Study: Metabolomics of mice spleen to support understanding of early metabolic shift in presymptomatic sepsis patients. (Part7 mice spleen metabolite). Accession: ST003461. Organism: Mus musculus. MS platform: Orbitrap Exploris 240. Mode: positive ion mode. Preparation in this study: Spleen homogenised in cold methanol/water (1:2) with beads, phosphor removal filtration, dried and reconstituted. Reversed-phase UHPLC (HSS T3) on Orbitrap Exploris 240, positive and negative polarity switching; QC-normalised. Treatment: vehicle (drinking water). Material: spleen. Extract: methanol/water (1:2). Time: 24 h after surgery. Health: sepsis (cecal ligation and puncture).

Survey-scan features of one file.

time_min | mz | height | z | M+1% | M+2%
5.44 | 583.284 | 3.9e5 | - | - | -
5.44 | 819.980 | 3.9e5 | 2 | 142 | -
5.44 | 656.587 | 3.8e5 | - | - | -
5.44 | 656.788 | 3.8e5 | - | - | -
5.44 | 388.255 | 3.4e5 | - | - | -
5.44 | 706.624 | 3.2e5 | - | - | -
5.44 | 656.186 | 3.0e5 | - | - | -
5.44 | 167.082 | 2.7e5 | - | - | -
5.44 | 732.027 | 2.4e5 | - | - | -
5.44 | 732.228 | 2.3e5 | - | - | -
5.45 | 391.201 | 1.5e6 | 1 | 15 | -
5.45 | 241.118 | 9.0e5 | - | - | -
5.45 | 88.112 | 7.4e5 | - | - | -
5.45 | 495.286 | 6.3e5 | 2 | 61 | -
5.45 | 318.202 | 5.5e5 | - | - | -
5.45 | 274.091 | 3.5e5 | - | - | -
5.45 | 443.280 | 2.9e5 | - | - | -
5.45 | 253.106 | 2.9e5 | - | - | -
5.45 | 259.129 | 2.8e5 | - | - | -
5.45 | 186.056 | 2.5e5 | - | - | -
5.46 | 338.171 | 1.9e6 | 1 | 16 | -
5.46 | 288.203 | 1.7e6 | - | - | -
5.46 | 360.701 | 1.0e6 | - | - | -
5.46 | 512.651 | 4.4e5 | 3 | 81 | -
5.46 | 359.228 | 4.2e5 | - | - | -
5.46 | 675.368 | 3.8e5 | - | - | -
5.46 | 148.060 | 3.1e5 | - | - | -
5.46 | 338.187 | 3.0e5 | - | - | -
5.46 | 303.095 | 3.0e5 | - | - | -
5.46 | 120.081 | 2.6e5 | - | - | -
5.46 | 360.153 | 2.4e5 | - | - | -
5.46 | 444.918 | 2.4e5 | - | - | -
5.47 | 361.198 | 2.3e6 | - | - | -
5.47 | 493.644 | 1.3e6 | 3 | 75 | -
5.47 | 553.814 | 3.1e5 | 2 | 59 | -
5.47 | 739.961 | 3.0e5 | 2 | 86 | -
5.47 | 620.345 | 3.0e5 | - | - | -
5.47 | 279.137 | 2.6e5 | - | - | -
5.47 | 386.186 | 2.6e5 | - | - | -
5.49 | 342.159 | 9.9e5 | - | - | -
5.49 | 340.198 | 9.3e5 | 1 | 18 | -
5.49 | 401.287 | 5.5e5 | - | - | -
5.49 | 137.046 | 3.5e5 | - | - | -
5.49 | 557.353 | 2.7e5 | - | - | -
5.49 | 369.545 | 2.3e5 | 3 | 67 | -
5.50 | 373.706 | 1.4e6 | - | - | -
5.50 | 252.159 | 6.2e5 | 1 | 14 | -
5.50 | 152.057 | 4.2e5 | - | - | -
5.50 | 683.311 | 3.3e5 | 1 | 28 | -
5.50 | 355.198 | 2.8e5 | - | - | -
5.50 | 274.140 | 2.8e5 | - | - | -
5.50 | 306.166 | 2.5e5 | - | - | -
5.51 | 320.175 | 2.0e6 | - | - | -
5.51 | 775.068 | 9.8e5 | 3 | 136 | -
5.51 | 310.140 | 8.8e5 | - | - | -
5.51 | 199.144 | 8.0e5 | - | - | -
5.51 | 746.402 | 7.6e5 | - | - | -
5.51 | 389.690 | 7.6e5 | 2 | 47 | -
5.51 | 310.174 | 7.3e5 | - | - | -
5.51 | 581.803 | 7.0e5 | - | - | -
5.51 | 581.553 | 5.8e5 | 2 | 75 | -
5.51 | 472.949 | 5.6e5 | 3 | 66 | -
5.51 | 354.115 | 4.3e5 | - | - | -
5.51 | 708.920 | 4.3e5 | - | - | -
5.51 | 593.353 | 3.7e5 | 2 | 64 | -
5.51 | 567.678 | 2.7e5 | 3 | 104 | -
5.51 | 497.795 | 2.7e5 | 2 | 71 | -
5.51 | 748.242 | 2.6e5 | - | - | -
5.51 | 332.122 | 2.4e5 | - | - | -
5.52 | 219.134 | 1.9e6 | - | - | -
5.52 | 157.110 | 1.3e6 | - | - | -
5.52 | 196.118 | 1.3e6 | - | - | -
5.52 | 387.272 | 7.1e5 | - | - | -
5.52 | 303.166 | 6.8e5 | - | - | -
5.52 | 156.104 | 6.4e5 | - | - | -
5.52 | 640.378 | 5.7e5 | 2 | 96 | -
5.52 | 690.884 | 5.6e5 | 2 | 79 | -
5.52 | 137.087 | 5.2e5 | - | - | -
5.52 | 402.271 | 5.1e5 | - | - | -
5.52 | 126.118 | 4.8e5 | - | - | -
5.52 | 325.148 | 4.8e5 | - | - | -
5.52 | 434.280 | 4.1e5 | 2 | 41 | -
5.52 | 530.954 | 4.0e5 | 3 | 91 | -
5.52 | 474.256 | 3.0e5 | 2 | 53 | -
5.52 | 357.250 | 3.0e5 | - | - | -
5.52 | 778.375 | 2.9e5 | - | - | -
5.52 | 748.043 | 2.9e5 | - | - | -
5.52 | 644.303 | 2.6e5 | - | - | -
5.52 | 290.171 | 2.5e5 | - | - | -
5.52 | 138.093 | 2.4e5 | - | - | -
5.52 | 175.134 | 2.4e5 | - | - | -
5.52 | 422.238 | 2.3e5 | - | - | -
5.53 | 104.053 | 2.4e6 | - | - | -
5.53 | 485.188 | 1.5e6 | - | - | -
5.53 | 281.053 | 9.6e5 | - | - | -
5.53 | 81.033 | 8.9e5 | - | - | -
5.53 | 359.240 | 7.7e5 | - | - | -
5.53 | 117.055 | 7.0e5 | - | - | -
5.53 | 99.044 | 5.5e5 | - | - | -
5.53 | 563.005 | 5.2e5 | 3 | 109 | -
